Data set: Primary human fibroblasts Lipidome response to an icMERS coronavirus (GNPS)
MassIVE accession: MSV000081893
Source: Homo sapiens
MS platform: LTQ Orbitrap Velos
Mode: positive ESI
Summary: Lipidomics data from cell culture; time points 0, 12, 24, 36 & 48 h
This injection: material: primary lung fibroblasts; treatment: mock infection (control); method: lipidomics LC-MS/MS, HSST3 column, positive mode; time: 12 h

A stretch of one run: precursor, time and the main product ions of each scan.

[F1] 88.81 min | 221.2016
masses = [221.2010,160.9265,161.0960,165.0545,193.1223,179.1065];
heights = [1.00,0.01,0.01,0.01,0.01,0.01];

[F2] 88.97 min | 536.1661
masses = [299.0617,281.0511,149.0448,415.0364,344.9762,359.0284,167.0554,476.8699,417.8571,221.0842,223.0633,341.0174,239.0947,320.9194,326.9656,225.0429,358.8441,503.1066,451.8624];
heights = [1.00,0.53,0.47,0.43,0.21,0.15,0.15,0.13,0.12,0.10,0.09,0.07,0.06,0.04,0.04,0.03,0.03,0.02,0.02];

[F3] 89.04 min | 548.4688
masses = [548.4651,106.9685,306.1415,331.2740,350.7036,427.1677,125.0972,348.7777,229.7706,147.1584,106.9547,311.9542,141.9685,218.2498];
heights = [1.00,0.50,0.45,0.43,0.43,0.43,0.40,0.37,0.37,0.37,0.36,0.33,0.33,0.31];

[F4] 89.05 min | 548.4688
masses = [530.5504,475.4649,531.5063,490.5403,474.5718,488.4727,489.4345,471.5471,513.5605,419.5125,512.4515,418.3107,476.1903,335.2042,503.6133,539.8772,417.4576,309.3237,408.4697,491.5793,532.4037,361.3165,486.6959,502.5495,379.2910,510.4962,517.9042,521.5387,485.4428,385.3102,460.6769,463.5644,507.6190,282.3073,357.2732,504.7113];
heights = [1.00,0.76,0.65,0.18,0.15,0.13,0.12,0.12,0.11,0.10,0.09,0.08,0.08,0.07,0.07,0.06,0.06,0.05,0.05,0.05,0.05,0.04,0.04,0.04,0.04,0.04,0.04,0.04,0.04,0.04,0.04,0.03,0.03,0.03,0.03,0.03];

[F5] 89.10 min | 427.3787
masses = [269.2271,315.2180,185.1094,427.3840,409.4049,287.3231,297.3674,129.0031,410.5041,203.2146,367.3750,315.9252,295.2466,343.3177,111.0801,369.3348,339.2389,353.3334,318.9362,313.3530,270.1625];
heights = [1.00,0.66,0.40,0.30,0.25,0.21,0.15,0.15,0.10,0.09,0.08,0.07,0.06,0.06,0.05,0.04,0.03,0.03,0.03,0.02,0.02];

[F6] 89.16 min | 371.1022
masses = [285.0095,355.0700,266.9981,352.3938,299.0632,268.9782,149.0450,240.0557,181.0844,133.0857,254.0746,281.0511,353.2931,183.0620,173.1339,252.9505];
heights = [1.00,0.59,0.10,0.09,0.05,0.05,0.04,0.04,0.04,0.03,0.03,0.03,0.03,0.02,0.02,0.02];

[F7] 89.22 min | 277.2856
masses = [146.1418,132.1064,259.2419,203.1115,235.2356,146.8477,260.1152,221.1863];
heights = [1.00,0.42,0.13,0.09,0.06,0.05,0.04,0.02];

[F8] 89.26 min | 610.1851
masses = [355.0697,285.0096,221.0841,299.0617,239.0946,149.0448,281.0511,400.9844,415.0366,591.6624,418.9951,353.3974,296.3308,344.9763,297.3346,167.0553,352.3930,225.0427,266.9993];
heights = [1.00,0.27,0.23,0.21,0.17,0.15,0.12,0.10,0.10,0.08,0.07,0.06,0.05,0.05,0.05,0.05,0.04,0.03,0.02];

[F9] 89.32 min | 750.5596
masses = [732.6097,364.3617,387.0011,733.7660,390.2180,663.5864,692.9213,690.5751,401.2855,714.7308,602.6484,626.7071,693.7848,479.4763,687.8285,494.3764,506.5641,704.7449,311.3474,665.5831,590.6023,623.6953,424.2925,557.6513,715.6864,579.5530,618.4363,666.6732,734.3754,674.3981,686.5500,645.4047,524.6315,257.1792,712.9116,592.5300];
heights = [1.00,0.33,0.28,0.24,0.23,0.18,0.14,0.12,0.12,0.11,0.11,0.10,0.09,0.09,0.08,0.08,0.08,0.07,0.07,0.07,0.07,0.07,0.07,0.07,0.07,0.07,0.07,0.06,0.06,0.06,0.06,0.05,0.05,0.05,0.05,0.05];

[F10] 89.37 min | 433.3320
masses = [98.9843,210.9499,208.9530,320.9188,322.9165,212.9466];
heights = [1.00,0.36,0.26,0.07,0.05,0.04];

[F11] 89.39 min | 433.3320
masses = [320.9976,323.0061,275.1717,289.1908,415.3586,416.4269,319.0398,141.1726,321.9869,209.0286,211.0060,293.2959,324.0262,99.1311,373.3018,149.1180,375.3111,344.2673,320.1872];
heights = [1.00,0.67,0.19,0.17,0.17,0.15,0.13,0.11,0.08,0.08,0.08,0.06,0.05,0.04,0.03,0.03,0.03,0.03,0.02];

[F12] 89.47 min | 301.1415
masses = [283.3458,227.0364,273.2885,243.1530,253.2555,245.2559,284.2220,292.2350,213.2049,247.1725,159.1743,230.1754,175.1681,265.2565,204.2133,257.3123,259.2648,258.2814,112.1233,137.1602,125.0771];
heights = [1.00,0.39,0.31,0.20,0.20,0.18,0.18,0.17,0.16,0.14,0.11,0.09,0.09,0.09,0.09,0.08,0.08,0.07,0.06,0.05,0.05];

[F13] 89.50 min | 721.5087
masses = [703.7557,704.6875,595.5973,661.5912,702.7317,663.7236,571.5233,647.6862,184.0930,505.5844,636.0062,686.7719,660.7526,545.6866,589.5734,580.6699,664.6810,605.6277,691.4663,679.4617,313.1481,533.5836,659.7367,551.1346,662.7909,351.2927,675.6754,683.4592,705.7894,475.4836,594.2978,495.5496,503.5985,465.5003,687.5682,470.3743];
heights = [1.00,0.46,0.33,0.24,0.23,0.17,0.10,0.10,0.10,0.10,0.09,0.09,0.09,0.09,0.08,0.08,0.08,0.08,0.07,0.07,0.07,0.07,0.07,0.06,0.06,0.06,0.06,0.06,0.06,0.06,0.06,0.06,0.06,0.05,0.05,0.05];

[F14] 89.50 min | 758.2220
masses = [299.0615,184.0731,359.0281,149.0447,281.0510,415.0364,355.0695,225.0427,341.0176,221.0840,344.9759,167.0552,239.0947,285.0091,429.0883,326.9644,474.9997,223.0629,324.9863,400.9826];
heights = [1.00,0.92,0.74,0.66,0.48,0.42,0.32,0.32,0.31,0.30,0.25,0.23,0.23,0.21,0.07,0.05,0.04,0.03,0.03,0.03];

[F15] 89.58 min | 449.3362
masses = [149.0226,150.0258,123.1164,207.2556,151.0284,420.0989,181.9488,439.7357,221.2188,298.9766,125.8415];
heights = [1.00,0.97,0.43,0.33,0.32,0.31,0.31,0.30,0.30,0.30,0.28];

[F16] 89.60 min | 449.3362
masses = [291.2832,290.2307,141.0577,433.2070,308.3011,309.3292,289.3148,391.3367,413.4609,432.4054,307.2378,361.4101,430.9008,405.4933,390.2953,347.2232,349.2134,369.3971,393.4320,403.3883,150.0716,366.3514,319.2941,385.4719,149.0995,338.3438,441.1839,151.0446,275.1216,179.0585,392.3915,168.2021,266.9353,367.8522];
heights = [1.00,0.85,0.79,0.63,0.38,0.34,0.33,0.29,0.29,0.22,0.21,0.20,0.20,0.17,0.14,0.13,0.13,0.10,0.10,0.09,0.09,0.08,0.08,0.08,0.06,0.06,0.06,0.06,0.05,0.05,0.05,0.05,0.05,0.04];

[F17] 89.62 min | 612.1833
masses = [357.0673,355.0694,356.0702,285.0093,221.0840,149.0447,287.0063,299.0617,239.0948,301.0588,402.9824,286.0098,417.0346,223.0803,281.0506,420.9920,300.0609,283.0477,241.0911,222.0841,167.0553,240.0946,151.0412,346.9755,282.0510,344.9761,415.0353,416.0378,400.9842,150.0436,225.0424,418.9959,491.0551,283.2634,401.9845,419.9974];
heights = [1.00,0.66,0.40,0.28,0.26,0.23,0.22,0.19,0.19,0.15,0.14,0.13,0.12,0.11,0.11,0.09,0.09,0.09,0.08,0.08,0.07,0.07,0.05,0.05,0.04,0.04,0.04,0.04,0.03,0.03,0.03,0.03,0.03,0.03,0.03,0.02];

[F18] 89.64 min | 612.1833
masses = [357.0953,355.1097,356.1147,595.3652,579.1669,373.1277,594.5857,281.0807,593.7139,221.0617,283.1570,371.2088,222.0654,417.3052];
heights = [1.00,0.54,0.35,0.12,0.11,0.07,0.06,0.05,0.05,0.05,0.03,0.03,0.02,0.02];

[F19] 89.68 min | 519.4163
masses = [501.5499,461.4940,459.4689,483.7838,460.5339,281.2021,503.3642,477.1827,511.0936,445.3704,457.4818,473.4270,253.2997,123.1153,491.6915,427.4232,139.0603,327.3535,432.3607,371.2926,195.1771,255.2106,455.5475,478.4819,389.4235,387.3207,418.9753,436.8120,335.3511,325.2162,301.3440,481.3407,235.2849,401.3495,341.2879,313.2694];
heights = [1.00,0.26,0.14,0.14,0.10,0.10,0.10,0.09,0.09,0.08,0.08,0.06,0.05,0.05,0.04,0.04,0.04,0.04,0.04,0.04,0.04,0.04,0.04,0.04,0.03,0.03,0.03,0.03,0.03,0.03,0.03,0.03,0.03,0.03,0.03,0.03];

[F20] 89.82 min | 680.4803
masses = [662.5150,663.5613,624.5497,620.5547,621.6313,593.7729,622.6185,609.4526,618.5900,602.6869,617.7149,645.6268,595.6091,562.5764,565.5768,475.5680,444.6996,606.4805,493.7828,644.7513,582.0907,576.4221,568.5184,395.3796,619.5814,511.1261,389.3331,432.3654,529.2794,532.9246,646.8672,604.4401,531.3792,519.2233,639.1846,336.2708];
heights = [1.00,0.74,0.38,0.27,0.16,0.15,0.13,0.11,0.11,0.11,0.10,0.10,0.10,0.09,0.07,0.07,0.07,0.07,0.06,0.06,0.06,0.06,0.05,0.05,0.05,0.05,0.05,0.05,0.05,0.05,0.05,0.04,0.04,0.04,0.04,0.04];

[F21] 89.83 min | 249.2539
masses = [132.1382,118.1227];
heights = [1.00,0.37];

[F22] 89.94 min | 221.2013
masses = [221.2011,160.9268,179.1063,193.1223,165.0547,203.1424];
heights = [1.00,0.01,0.01,0.01,0.01,0.01];

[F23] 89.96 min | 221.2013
masses = [203.1598,161.1230,165.0936,179.1619,151.1285,133.0613,160.0928,122.0172,183.2012,150.1942,162.1156,181.2113,204.2367];
heights = [1.00,0.28,0.15,0.09,0.06,0.05,0.03,0.03,0.03,0.02,0.02,0.02,0.02];

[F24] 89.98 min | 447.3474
masses = [289.1625,141.1038,307.2456,431.1552,85.0717,99.0755,149.0906,429.5062];
heights = [1.00,0.55,0.28,0.13,0.12,0.11,0.05,0.02];

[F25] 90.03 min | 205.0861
masses = [149.1175,187.2246,188.0579,177.2164,164.0602,121.1265,145.1278,162.1391,169.0809,133.1261];
heights = [1.00,0.68,0.19,0.13,0.10,0.07,0.06,0.06,0.03,0.03];

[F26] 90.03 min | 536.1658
masses = [299.0619,149.0450,281.0513,344.9764,167.0555,415.0367,417.8573,359.0286,221.0843,223.0635,225.0428,341.0176,239.0948,326.9655,358.8445,320.9197,476.8703,322.9145,355.0702,392.8500,261.9057,283.0304];
heights = [1.00,0.59,0.55,0.34,0.20,0.18,0.18,0.14,0.10,0.08,0.08,0.07,0.07,0.06,0.05,0.05,0.04,0.03,0.03,0.02,0.02,0.02];
